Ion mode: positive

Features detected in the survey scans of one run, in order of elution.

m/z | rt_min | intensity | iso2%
154.987 | 9.30 | 2.1e1 | -
186.957 | 9.31 | 4.0e1 | -
128.957 | 9.35 | 4.7e1 | -
115.967 | 9.35 | 2.4e1 | -
112.966 | 9.35 | 1.6e1 | -
100.514 | 9.39 | 2.2e1 | -
111.987 | 9.44 | 1.8e1 | -
130.007 | 9.44 | 1.7e1 | -
171.993 | 9.44 | 1.5e1 | -
158.002 | 9.45 | 3.3e1 | -
139.993 | 9.45 | 2.0e1 | -
184.976 | 9.45 | 1.6e1 | -
128.954 | 9.46 | 4.0e1 | -
186.957 | 9.46 | 3.8e1 | -
115.970 | 9.46 | 1.7e1 | -
141.960 | 9.50 | 4.1e1 | -
141.965 | 9.53 | 3.7e1 | -
143.971 | 9.53 | 1.5e1 | -
130.014 | 9.57 | 2.3e1 | -
143.962 | 9.60 | 1.8e1 | -
141.962 | 9.61 | 4.8e1 | -
128.957 | 9.61 | 3.9e1 | -
275.190 | 9.61 | 3.4e1 | -
115.966 | 9.65 | 1.8e1 | -
111.524 | 9.67 | 1.9e1 | -
102.020 | 9.67 | 1.7e1 | -
111.990 | 9.71 | 1.7e1 | -
293.199 | 9.72 | 2.2e1 | -
143.961 | 9.72 | 1.5e1 | -
333.194 | 9.73 | 1.7e1 | -
1179.511 | 9.74 | 2.6e1 | -
944.625 | 9.74 | 1.6e1 | -
943.635 | 9.76 | 2.2e1 | -
139.990 | 9.77 | 3.2e1 | -
110.022 | 9.77 | 3.1e1 | -
1179.032 | 9.77 | 3.0e1 | -
130.969 | 9.79 | 4.3e1 | -
1191.040 | 9.79 | 2.2e1 | -
953.020 | 9.80 | 2.8e1 | -
953.815 | 9.80 | 1.7e1 | -
128.955 | 9.82 | 4.4e1 | -
943.827 | 9.82 | 2.9e1 | -
944.225 | 9.82 | 2.4e1 | -
1179.291 | 9.83 | 4.2e1 | -
953.431 | 9.83 | 3.6e1 | -
953.222 | 9.83 | 3.3e1 | -
1191.274 | 9.83 | 3.3e1 | -
258.874 | 9.83 | 1.4e1 | -
141.965 | 9.88 | 3.6e1 | -
183.080 | 9.89 | 4.4e1 | -
130.008 | 9.89 | 1.7e1 | -
111.985 | 9.89 | 1.5e1 | -
1191.309 | 9.90 | 1.5e1 | -
112.020 | 9.92 | 6.0e1 | -
387.174 | 9.92 | 1.6e1 | -
186.956 | 9.94 | 4.1e1 | -
111.989 | 9.97 | 1.9e1 | -
110.023 | 9.98 | 2.8e1 | -
102.017 | 9.99 | 1.4e1 | -
139.992 | 10.01 | 2.6e1 | -
184.990 | 10.01 | 1.6e1 | -
143.965 | 10.01 | 1.6e1 | -
186.959 | 10.03 | 3.9e1 | -
111.985 | 10.03 | 1.7e1 | -
154.990 | 10.03 | 1.7e1 | -
460.242 | 10.05 | 6.9e1 | -
139.986 | 10.05 | 2.0e1 | -
115.969 | 10.05 | 1.9e1 | -
130.970 | 10.06 | 4.3e1 | -
110.021 | 10.09 | 2.5e1 | -
446.235 | 10.10 | 6.6e1 | -
460.245 | 10.11 | 8.2e1 | -
502.246 | 10.11 | 1.5e1 | -
112.967 | 10.11 | 1.4e1 | -
115.972 | 10.11 | 2.3e1 | -
416.202 | 10.12 | 3.2e1 | -
100.514 | 10.16 | 2.9e1 | -
318.289 | 10.16 | 7.6e1 | -
139.992 | 10.17 | 3.7e1 | -
110.022 | 10.17 | 2.8e1 | -
117.965 | 10.17 | 1.4e1 | -
143.961 | 10.18 | 1.5e1 | -
337.223 | 10.21 | 5.8e1 | -
186.955 | 10.21 | 2.5e1 | -
111.988 | 10.21 | 1.7e1 | -
182.975 | 10.21 | 1.6e1 | -
346.276 | 10.22 | 4.2e1 | -
360.293 | 10.22 | 4.1e1 | -
100.511 | 10.22 | 2.9e1 | -
293.201 | 10.22 | 1.6e1 | -
660.312 | 10.25 | 3.1e1 | -
130.011 | 10.25 | 1.9e1 | -
367.127 | 10.26 | 5.0e1 | -
143.960 | 10.26 | 1.8e1 | -
1032.447 | 10.27 | 5.1e1 | -
335.236 | 10.27 | 4.9e1 | -
1034.420 | 10.27 | 1.6e1 | -
130.008 | 10.28 | 1.9e1 | -
141.964 | 10.29 | 3.8e1 | -
135.121 | 10.29 | 1.6e1 | -
111.990 | 10.31 | 2.1e1 | -
696.345 | 10.31 | 1.8e1 | -
367.630 | 10.32 | 2.8e1 | -
111.524 | 10.33 | 2.1e1 | -
366.636 | 10.34 | 2.4e1 | -
568.194 | 10.34 | 1.4e1 | -
779.254 | 10.34 | 1.4e1 | -
261.213 | 10.35 | 7.4e1 | -
706.271 | 10.35 | 3.3e1 | -
335.245 | 10.36 | 7.4e1 | -
731.229 | 10.36 | 6.7e1 | -
366.128 | 10.36 | 5.3e1 | -
515.287 | 10.36 | 3.5e1 | -
368.129 | 10.37 | 4.4e1 | -
367.624 | 10.37 | 3.8e1 | -
704.269 | 10.37 | 2.6e1 | -
474.217 | 10.38 | 2.2e1 | -
139.989 | 10.39 | 2.4e1 | -
186.959 | 10.40 | 3.1e1 | -
140.998 | 10.40 | 1.4e1 | -
1032.449 | 10.41 | 3.7e1 | -
460.225 | 10.41 | 1.8e1 | -
130.011 | 10.42 | 1.4e1 | -
130.971 | 10.43 | 3.1e1 | -
184.983 | 10.43 | 1.8e1 | -
1033.443 | 10.44 | 2.7e1 | -
241.880 | 10.44 | 1.4e1 | -
139.994 | 10.44 | 2.2e1 | -
158.004 | 10.45 | 3.6e1 | -
115.967 | 10.45 | 2.0e1 | -
186.961 | 10.46 | 3.3e1 | -
540.260 | 10.47 | 1.7e1 | -
128.956 | 10.48 | 3.5e1 | -
521.239 | 10.48 | 2.5e1 | -
141.962 | 10.49 | 3.5e1 | -
143.963 | 10.49 | 2.0e1 | -
1032.432 | 10.50 | 3.5e1 | -
460.245 | 10.51 | 1.4e1 | -
571.208 | 10.52 | 1.8e1 | -
779.249 | 10.52 | 1.6e1 | -
497.286 | 10.53 | 7.2e1 | -
367.637 | 10.53 | 3.7e1 | -
659.313 | 10.56 | 7.5e1 | -
516.280 | 10.56 | 3.4e1 | -
111.987 | 10.56 | 1.6e1 | -
674.256 | 10.57 | 2.8e1 | -
568.197 | 10.57 | 1.8e1 | -
615.228 | 10.57 | 1.6e1 | -
702.299 | 10.58 | 6.5e1 | -
728.230 | 10.58 | 2.3e1 | -
101.080 | 10.58 | 1.4e1 | -
366.126 | 10.59 | 4.4e1 | -
715.274 | 10.59 | 4.1e1 | -
309.197 | 10.59 | 2.2e1 | -
633.223 | 10.60 | 4.4e1 | -
667.221 | 10.60 | 1.4e1 | -
293.199 | 10.60 | 2.5e1 | -
735.224 | 10.60 | 2.2e1 | -
1049.473 | 10.60 | 1.5e1 | -
573.200 | 10.60 | 1.5e1 | -
660.305 | 10.61 | 3.3e1 | -
158.007 | 10.61 | 1.9e1 | -
732.243 | 10.62 | 7.4e1 | -
368.127 | 10.62 | 6.2e1 | -
1043.930 | 10.62 | 4.8e1 | -
729.247 | 10.62 | 1.7e1 | -
1370.646 | 10.63 | 4.5e1 | -
571.201 | 10.63 | 3.5e1 | -
275.195 | 10.63 | 1.8e1 | -
668.299 | 10.63 | 1.5e1 | -
1042.420 | 10.64 | 3.2e1 | -
1406.544 | 10.64 | 3.1e1 | -
661.321 | 10.64 | 1.7e1 | -
741.211 | 10.64 | 1.7e1 | -
1152.533 | 10.65 | 6.7e1 | -
366.132 | 10.65 | 5.6e1 | -
707.276 | 10.65 | 4.9e1 | -
286.113 | 10.65 | 2.3e1 | -
734.231 | 10.65 | 2.1e1 | -
337.261 | 10.65 | 1.5e1 | -
498.281 | 10.65 | 4.9e1 | -
593.203 | 10.65 | 4.4e1 | -
1153.551 | 10.65 | 4.0e1 | -
1042.945 | 10.65 | 3.0e1 | -
285.110 | 10.65 | 2.3e1 | -
716.273 | 10.65 | 2.0e1 | -
1217.586 | 10.65 | 1.7e1 | -
539.242 | 10.65 | 1.6e1 | -
839.385 | 10.65 | 1.5e1 | -
673.256 | 10.67 | 4.5e1 | -
452.222 | 10.67 | 3.3e1 | -
478.256 | 10.70 | 3.9e1 | -
304.281 | 10.70 | 1.5e1 | -
100.514 | 10.71 | 2.8e1 | -
115.968 | 10.71 | 2.2e1 | -
458.235 | 10.71 | 2.2e1 | -
111.522 | 10.71 | 2.0e1 | -
450.194 | 10.73 | 2.2e1 | -
143.967 | 10.74 | 1.4e1 | -
412.181 | 10.75 | 2.2e1 | -
184.981 | 10.75 | 2.0e1 | -
158.003 | 10.76 | 3.0e1 | -
111.525 | 10.76 | 2.0e1 | -
158.961 | 10.77 | 6.9e1 | -
540.275 | 10.77 | 4.5e1 | -
286.608 | 10.77 | 1.9e1 | -
287.610 | 10.77 | 1.4e1 | -
492.243 | 10.79 | 6.6e1 | -
1046.464 | 10.80 | 1.7e1 | -
115.971 | 10.81 | 2.0e1 | -
154.993 | 10.81 | 1.5e1 | -
184.982 | 10.85 | 2.3e1 | -
100.514 | 10.86 | 2.7e1 | -
184.987 | 10.86 | 2.0e1 | -
130.014 | 10.86 | 1.4e1 | -
521.236 | 10.87 | 4.6e1 | -
521.242 | 10.87 | 3.4e1 | -
128.955 | 10.89 | 3.2e1 | -
158.005 | 10.90 | 2.8e1 | -
186.959 | 10.93 | 2.7e1 | -
617.224 | 10.93 | 1.7e1 | -
115.970 | 10.95 | 1.8e1 | -
111.528 | 10.95 | 1.8e1 | -
518.292 | 10.95 | 1.7e1 | -
1017.448 | 10.97 | 1.6e1 | -
617.224 | 10.98 | 1.7e1 | -
130.969 | 11.03 | 2.1e1 | -
331.124 | 11.03 | 2.1e1 | -
186.953 | 11.03 | 2.0e1 | -
259.201 | 11.03 | 1.9e1 | -
595.243 | 11.04 | 3.6e1 | -
111.988 | 11.04 | 1.7e1 | -
334.226 | 11.04 | 4.1e1 | -
1016.450 | 11.04 | 2.7e1 | -
488.218 | 11.05 | 1.7e1 | -
494.292 | 11.09 | 3.2e1 | -
115.971 | 11.09 | 2.4e1 | -
139.990 | 11.11 | 2.9e1 | -
110.024 | 11.12 | 2.5e1 | -
130.969 | 11.14 | 2.1e1 | -
130.009 | 11.14 | 1.5e1 | -
111.527 | 11.15 | 2.1e1 | -
130.972 | 11.16 | 2.1e1 | -
506.233 | 11.17 | 2.7e1 | -
487.217 | 11.18 | 6.3e1 | -
527.205 | 11.18 | 6.2e1 | -
128.955 | 11.18 | 3.0e1 | -
469.216 | 11.19 | 3.3e1 | -
186.961 | 11.20 | 3.0e1 | -
100.514 | 11.20 | 2.5e1 | -
602.215 | 11.20 | 1.4e1 | -
113.969 | 11.21 | 4.8e1 | -
139.990 | 11.21 | 2.7e1 | -
110.022 | 11.22 | 2.6e1 | -
158.005 | 11.23 | 2.5e1 | -
111.523 | 11.23 | 2.5e1 | -
580.255 | 11.26 | 4.4e1 | -
632.153 | 11.26 | 2.8e1 | -
143.966 | 11.27 | 2.2e1 | -
619.217 | 11.27 | 1.4e1 | -
337.259 | 11.28 | 6.2e1 | -
412.193 | 11.28 | 2.7e1 | -
596.261 | 11.28 | 2.3e1 | -
602.210 | 11.29 | 1.5e1 | -
635.166 | 11.30 | 4.2e1 | -
452.219 | 11.30 | 3.6e1 | -
601.222 | 11.30 | 3.5e1 | -
633.153 | 11.31 | 3.6e1 | -
543.275 | 11.31 | 1.9e1 | -
637.159 | 11.31 | 2.5e1 | -
532.319 | 11.32 | 3.9e1 | -
506.235 | 11.32 | 2.4e1 | -
523.250 | 11.33 | 6.2e1 | -
635.158 | 11.33 | 4.4e1 | -
186.954 | 11.33 | 2.4e1 | -
1352.630 | 11.33 | 1.6e1 | -
702.322 | 11.34 | 3.0e1 | -
113.020 | 11.34 | 1.5e1 | -
261.215 | 11.36 | 4.3e1 | -
336.245 | 11.36 | 2.9e1 | -
112.521 | 11.36 | 1.5e1 | -
546.332 | 11.37 | 5.3e1 | -
309.192 | 11.37 | 1.5e1 | -
354.257 | 11.37 | 4.9e1 | -
443.162 | 11.37 | 1.7e1 | -
528.218 | 11.38 | 3.0e1 | -
158.007 | 11.38 | 2.4e1 | -
140.992 | 11.38 | 1.4e1 | -
241.195 | 11.38 | 1.4e1 | -
560.346 | 11.39 | 5.5e1 | -
158.960 | 11.39 | 5.1e1 | -
532.313 | 11.39 | 5.0e1 | -
568.193 | 11.39 | 2.2e1 | -
315.186 | 11.39 | 1.5e1 | -
529.210 | 11.40 | 4.5e1 | -
511.225 | 11.40 | 3.0e1 | -
130.971 | 11.40 | 2.0e1 | -
470.214 | 11.41 | 6.5e1 | -
337.256 | 11.41 | 4.6e1 | -
533.305 | 11.41 | 1.5e1 | -
529.219 | 11.42 | 5.0e1 | -
1063.363 | 11.42 | 2.5e1 | -
985.466 | 11.42 | 2.1e1 | -
531.195 | 11.43 | 1.5e1 | -
839.438 | 11.43 | 1.4e1 | -
334.231 | 11.44 | 8.0e1 | -
696.372 | 11.44 | 3.3e1 | -
507.234 | 11.45 | 5.9e1 | -
500.244 | 11.45 | 4.8e1 | -
139.993 | 11.45 | 2.8e1 | -
1058.554 | 11.45 | 2.4e1 | -
410.168 | 11.45 | 2.1e1 | -
559.139 | 11.46 | 4.6e1 | -
1048.464 | 11.46 | 2.2e1 | -
526.239 | 11.46 | 2.1e1 | -
111.527 | 11.46 | 1.8e1 | -
619.221 | 11.47 | 2.6e1 | -
490.230 | 11.47 | 2.1e1 | -
186.962 | 11.48 | 2.6e1 | -
110.025 | 11.48 | 2.5e1 | -
1062.348 | 11.48 | 2.1e1 | -
247.052 | 11.48 | 1.9e1 | -
334.237 | 11.49 | 8.1e1 | -
528.217 | 11.49 | 4.6e1 | -
1026.480 | 11.49 | 3.4e1 | -
481.266 | 11.49 | 3.2e1 | -
1035.360 | 11.49 | 1.6e1 | -
1011.441 | 11.50 | 5.0e1 | -
461.260 | 11.50 | 2.8e1 | -
530.215 | 11.50 | 2.3e1 | -
1031.441 | 11.50 | 1.7e1 | -
1009.417 | 11.51 | 7.5e1 | -
1024.512 | 11.51 | 7.0e1 | -
1026.506 | 11.51 | 4.1e1 | -
241.189 | 11.51 | 3.4e1 | -
1073.406 | 11.51 | 2.9e1 | -
521.636 | 11.51 | 2.4e1 | -
540.711 | 11.51 | 2.4e1 | -
991.421 | 11.51 | 2.4e1 | -
1013.433 | 11.51 | 1.5e1 | -
229.042 | 11.52 | 4.9e1 | -
287.615 | 11.52 | 3.2e1 | -
1077.397 | 11.52 | 2.9e1 | -
1054.483 | 11.52 | 2.4e1 | -
315.215 | 11.52 | 1.5e1 | -
311.016 | 11.52 | 1.4e1 | -
471.214 | 11.53 | 5.9e1 | -
1058.537 | 11.53 | 5.0e1 | -
1075.392 | 11.53 | 3.0e1 | -
1033.424 | 11.53 | 2.0e1 | -
460.256 | 11.53 | 7.1e1 | -
507.245 | 11.53 | 7.1e1 | -
569.186 | 11.53 | 3.6e1 | -
561.135 | 11.53 | 3.0e1 | -
243.203 | 11.53 | 2.9e1 | -
1047.482 | 11.53 | 2.1e1 | -
533.315 | 11.54 | 6.4e1 | -
955.490 | 11.54 | 4.2e1 | -
1047.454 | 11.54 | 2.3e1 | -
293.203 | 11.54 | 2.1e1 | -
143.959 | 11.54 | 2.0e1 | -
286.114 | 11.54 | 2.0e1 | -
471.207 | 11.55 | 5.6e1 | -
998.534 | 11.55 | 4.4e1 | -
1039.574 | 11.55 | 3.9e1 | -
577.196 | 11.55 | 1.9e1 | -
287.116 | 11.55 | 1.7e1 | -
633.155 | 11.56 | 3.2e1 | -
412.192 | 11.57 | 6.3e1 | -
553.241 | 11.57 | 4.1e1 | -
335.149 | 11.57 | 1.6e1 | -
539.264 | 11.58 | 7.2e1 | -
548.259 | 11.58 | 3.8e1 | -
141.970 | 11.58 | 3.5e1 | -
240.097 | 11.58 | 2.0e1 | -
516.276 | 11.58 | 1.5e1 | -
560.342 | 11.59 | 8.1e1 | -
545.746 | 11.59 | 5.0e1 | -
423.256 | 11.59 | 1.8e1 | -
805.876 | 11.59 | 1.4e1 | -
497.279 | 11.59 | 7.8e1 | -
546.753 | 11.59 | 4.3e1 | -
287.616 | 11.60 | 4.8e1 | -
619.209 | 11.60 | 4.5e1 | -
1039.592 | 11.60 | 4.2e1 | -
637.154 | 11.60 | 3.2e1 | -
548.763 | 11.60 | 2.4e1 | -
1087.456 | 11.60 | 1.4e1 | -
571.205 | 11.61 | 5.2e1 | -
561.330 | 11.61 | 3.9e1 | -
1147.408 | 11.61 | 2.3e1 | -
583.370 | 11.61 | 1.8e1 | -
1151.395 | 11.61 | 1.5e1 | -
515.292 | 11.62 | 4.9e1 | -
802.385 | 11.62 | 1.4e1 | -
596.266 | 11.63 | 3.5e1 | -
243.203 | 11.64 | 4.5e1 | -
542.747 | 11.64 | 2.4e1 | -
572.214 | 11.64 | 2.1e1 | -
130.974 | 11.64 | 1.4e1 | -
